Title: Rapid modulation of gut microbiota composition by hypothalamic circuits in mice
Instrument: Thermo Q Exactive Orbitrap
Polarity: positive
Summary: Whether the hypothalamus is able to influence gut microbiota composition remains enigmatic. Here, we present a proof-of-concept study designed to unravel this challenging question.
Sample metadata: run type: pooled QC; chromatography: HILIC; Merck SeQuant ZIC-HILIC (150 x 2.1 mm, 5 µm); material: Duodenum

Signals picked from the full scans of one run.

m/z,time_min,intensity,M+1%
129.3309,3.82,3.8e4,-
110.0545,3.82,3.6e4,-
196.1332,3.82,2.5e4,-
216.1958,3.82,2.3e4,-
104.0705,3.87,5.4e5,5
482.2932,3.87,4.5e5,32
221.1105,3.87,3.3e5,-
144.1747,3.87,1.3e5,-
517.3702,3.87,8.1e4,-
82.0527,3.87,7.5e4,-
402.1981,3.87,6.5e4,-
534.3575,3.87,4.3e4,-
517.3822,3.87,3.1e4,-
127.0502,3.87,3.0e4,-
292.2266,3.87,2.9e4,-
440.2497,3.87,2.8e4,-
200.2372,3.93,7.4e5,-
84.0574,3.93,6.0e5,-
232.1806,3.93,1.5e5,-
503.3161,3.93,7.7e4,-
326.2071,3.93,6.7e4,-
412.3573,3.93,6.1e4,-
442.2295,3.93,3.8e4,-
183.0765,3.93,3.3e4,-
564.3581,3.93,2.8e4,-
390.2999,3.93,2.6e4,-
196.1080,3.93,2.5e4,-
158.1539,3.93,2.4e4,-
158.0812,3.93,2.1e4,-
430.4040,3.98,5.7e5,31
182.1903,3.98,3.1e5,-
83.0799,3.98,1.5e5,-
220.1001,3.98,5.0e4,-
403.1642,3.98,4.7e4,-
414.2340,3.98,4.1e4,-
195.1129,3.98,3.0e4,-
371.1920,3.98,2.9e4,-
238.0991,4.04,9.1e5,15
514.2833,4.04,1.6e5,-
545.2923,4.04,7.9e4,-
562.3195,4.04,5.4e4,-
211.1076,4.04,5.1e4,-
182.1539,4.04,2.5e4,-
175.1263,4.09,3.9e5,-
96.0637,4.09,3.6e5,-
496.2718,4.09,2.3e5,34
531.3417,4.09,5.3e4,-
189.0804,4.09,2.4e4,-
122.0964,4.14,9.3e5,8
144.0654,4.14,2.0e5,-
580.2428,4.14,9.0e4,42
155.1542,4.14,5.2e4,-
661.3183,4.14,4.3e4,-
601.3179,4.14,4.0e4,-
526.2643,4.14,3.8e4,-
213.1230,4.14,3.1e4,-
83.0468,4.14,2.9e4,-
162.1124,4.14,2.8e4,-
536.2646,4.14,2.8e4,-
164.0472,4.14,2.4e4,-
226.1228,4.20,2.4e5,-
534.3085,4.20,1.9e5,24
134.0600,4.20,1.0e5,-
222.1851,4.20,6.7e4,-
227.1389,4.20,5.6e4,-
329.1816,4.20,4.2e4,-
478.2611,4.20,3.7e4,-
310.0587,4.20,3.7e4,-
87.0635,4.20,2.9e4,-
788.5427,4.20,2.8e4,-
144.1383,4.20,2.4e4,-
312.1914,4.25,5.2e5,14
375.1869,4.25,1.1e5,-
180.1381,4.25,7.9e4,-
229.1182,4.25,7.8e4,-
387.1870,4.25,6.8e4,-
326.1091,4.25,6.1e4,-
215.1387,4.25,6.0e4,-
247.1286,4.25,5.4e4,-
359.1921,4.25,5.1e4,-
190.1589,4.31,8.2e5,15
60.0810,4.31,3.3e5,-
261.1078,4.31,1.4e5,-
792.5752,4.31,1.4e5,-
496.3261,4.31,1.3e5,-
226.1435,4.31,1.2e5,-
219.0974,4.31,1.1e5,-
320.1600,4.31,1.1e5,-
513.2989,4.31,9.6e4,41
155.1066,4.31,9.4e4,-
513.3525,4.31,7.0e4,-
186.2215,4.31,6.2e4,-
168.1230,4.31,5.2e4,-
208.1192,4.31,4.0e4,-
238.1434,4.31,3.2e4,-
790.5562,4.31,2.6e4,-
109.0760,4.31,2.5e4,-
95.0851,4.31,2.4e4,-
105.0739,4.31,2.3e4,-
269.1006,4.36,2.2e5,-
764.5431,4.36,1.8e5,51
137.0639,4.36,8.1e4,-
573.3559,4.36,7.0e4,-
794.5888,4.36,6.2e4,-
67.0248,4.36,4.9e4,-
188.1644,4.36,4.4e4,-
244.1288,4.36,3.4e4,-
134.0712,4.36,2.8e4,-
129.1385,4.41,2.7e5,-
83.0400,4.41,2.6e5,-
166.0722,4.41,1.9e5,-
312.1296,4.41,1.2e5,-
104.0705,4.47,5.9e5,-
404.1420,4.47,4.5e5,-
766.5589,4.47,3.5e5,48
67.0418,4.47,3.2e5,-
121.0397,4.47,1.6e5,-
373.2074,4.47,9.8e4,-
162.1276,4.47,6.3e4,-
196.1260,4.47,4.0e4,-
117.0658,4.47,2.4e4,-
83.0583,4.52,7.2e5,-
84.0574,4.52,7.2e5,-
137.0885,4.52,6.2e5,-
108.0682,4.52,6.2e5,-
72.0808,4.52,5.4e5,-
250.1043,4.52,5.1e5,8
79.0291,4.52,4.8e5,-
137.0544,4.52,4.7e5,-
154.0721,4.52,4.5e5,-
60.0810,4.52,4.0e5,-
64.0160,4.52,3.5e5,-
444.3832,4.52,3.3e5,20
79.9897,4.52,2.6e5,-
83.0811,4.52,2.5e5,-
885.5699,4.52,2.0e5,43
636.3422,4.52,1.9e5,-
372.3466,4.52,1.4e5,-
306.2787,4.52,1.2e5,-
160.0617,4.52,1.0e5,-
361.1713,4.52,1.0e5,-
268.1398,4.52,9.9e4,-
414.3358,4.52,9.5e4,-
272.1601,4.52,9.1e4,-
634.3255,4.52,8.1e4,-
136.0377,4.52,7.0e4,-
224.1139,4.52,6.6e4,-
552.2074,4.52,6.0e4,-
152.1182,4.52,5.7e4,-
131.0812,4.52,5.4e4,-
197.0919,4.52,5.2e4,-
71.0604,4.52,5.1e4,-
123.0916,4.52,4.7e4,-
290.1341,4.52,4.6e4,-
420.3312,4.52,4.4e4,-
161.1071,4.52,4.2e4,-
135.0792,4.52,3.9e4,-
208.1695,4.52,3.9e4,-
401.2391,4.52,3.8e4,-
240.1439,4.52,3.5e4,-
326.3047,4.52,3.0e4,-
171.1378,4.52,2.8e4,-
178.0722,4.57,1.1e6,-
652.3371,4.57,8.9e5,38
102.0913,4.57,8.4e5,-
137.0382,4.57,7.1e5,-
137.0025,4.57,6.6e5,-
137.0528,4.57,6.5e5,-
137.0389,4.57,6.3e5,-
274.0807,4.57,4.9e5,-
650.3216,4.57,4.2e5,39
175.0016,4.57,3.9e5,-
110.0348,4.57,2.1e5,-
295.0657,4.57,1.8e5,-
182.1034,4.57,1.4e5,-
342.2999,4.57,1.1e5,-
82.0527,4.57,8.7e4,-
788.3750,4.57,8.2e4,-
442.3676,4.57,8.0e4,-
200.0541,4.57,6.5e4,-
81.0254,4.57,5.4e4,-
671.2185,4.57,5.1e4,-
196.1695,4.57,5.0e4,-
167.0815,4.57,5.0e4,-
81.0647,4.57,4.8e4,-
89.0426,4.57,4.0e4,-
170.0963,4.57,3.8e4,-
106.0685,4.57,3.8e4,-
172.1330,4.57,3.6e4,-
86.0712,4.57,3.5e4,-
83.0629,4.63,6.0e5,-
178.1337,4.63,5.4e5,16
480.3534,4.63,1.4e5,-
387.2232,4.63,1.1e5,-
165.1022,4.63,4.4e4,-
137.1007,4.63,4.4e4,-
181.0971,4.63,3.3e4,-
170.0924,4.63,3.1e4,-
157.1335,4.63,3.0e4,-
272.0999,4.68,3.6e5,-
